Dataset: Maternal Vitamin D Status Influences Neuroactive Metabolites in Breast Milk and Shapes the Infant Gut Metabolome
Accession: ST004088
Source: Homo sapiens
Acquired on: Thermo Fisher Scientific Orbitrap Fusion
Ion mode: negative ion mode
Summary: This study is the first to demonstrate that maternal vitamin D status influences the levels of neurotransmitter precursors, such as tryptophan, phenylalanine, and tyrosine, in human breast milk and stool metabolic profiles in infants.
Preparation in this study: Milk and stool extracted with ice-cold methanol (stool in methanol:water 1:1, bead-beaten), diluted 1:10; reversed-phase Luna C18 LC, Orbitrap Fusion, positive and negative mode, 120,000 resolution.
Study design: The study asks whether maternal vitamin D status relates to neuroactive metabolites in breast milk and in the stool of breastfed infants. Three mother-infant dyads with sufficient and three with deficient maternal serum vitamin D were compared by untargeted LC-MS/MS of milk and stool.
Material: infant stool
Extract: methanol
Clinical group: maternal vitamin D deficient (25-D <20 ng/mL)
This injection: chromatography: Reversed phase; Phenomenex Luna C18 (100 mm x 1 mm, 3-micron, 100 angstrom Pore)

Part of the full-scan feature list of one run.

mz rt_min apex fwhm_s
354.2031 14.75 5.0e4 8
233.0431 14.75 3.5e4 8
288.1275 14.75 2.4e4 8
241.1081 14.76 2.3e4 12
361.2228 14.77 6.3e4 11
246.0965 14.77 2.8e4 8
272.0235 14.78 8.3e4 12
428.1937 14.78 7.2e4 8
172.0979 14.78 6.9e4 10
244.1190 14.78 4.1e4 8
257.1296 14.78 2.2e4 9
325.1232 14.79 4.4e4 10
422.1931 14.80 8.8e4 9
275.1402 14.80 4.8e4 9
319.1296 14.81 1.3e5 9
171.0662 14.81 1.1e5 4
207.9311 14.81 9.4e4 5
117.9286 14.81 4.6e4 9
186.1135 14.81 5.7e4 8
282.1095 14.82 9.3e4 17
218.0856 14.83 7.0e4 8
323.1357 14.84 2.1e4 16
171.0662 14.86 1.4e5 8
207.9311 14.86 8.6e4 3
127.0764 14.86 2.4e4 11
348.9885 14.86 4.1e4 8
508.1654 14.88 3.3e4 14
257.1759 14.88 2.4e4 10
117.0192 14.89 6.9e4 19
507.1620 14.90 1.2e5 18
402.2494 14.90 1.0e5 12
512.2881 14.90 7.2e4 8
188.0928 14.90 3.2e4 14
480.2966 14.90 2.9e4 11
343.2121 14.91 5.2e4 27
213.1496 14.91 2.9e4 16
546.1838 14.91 2.2e4 13
144.1029 14.91 2.2e4 13
207.9311 14.92 9.3e4 5
275.1137 14.93 2.4e4 8
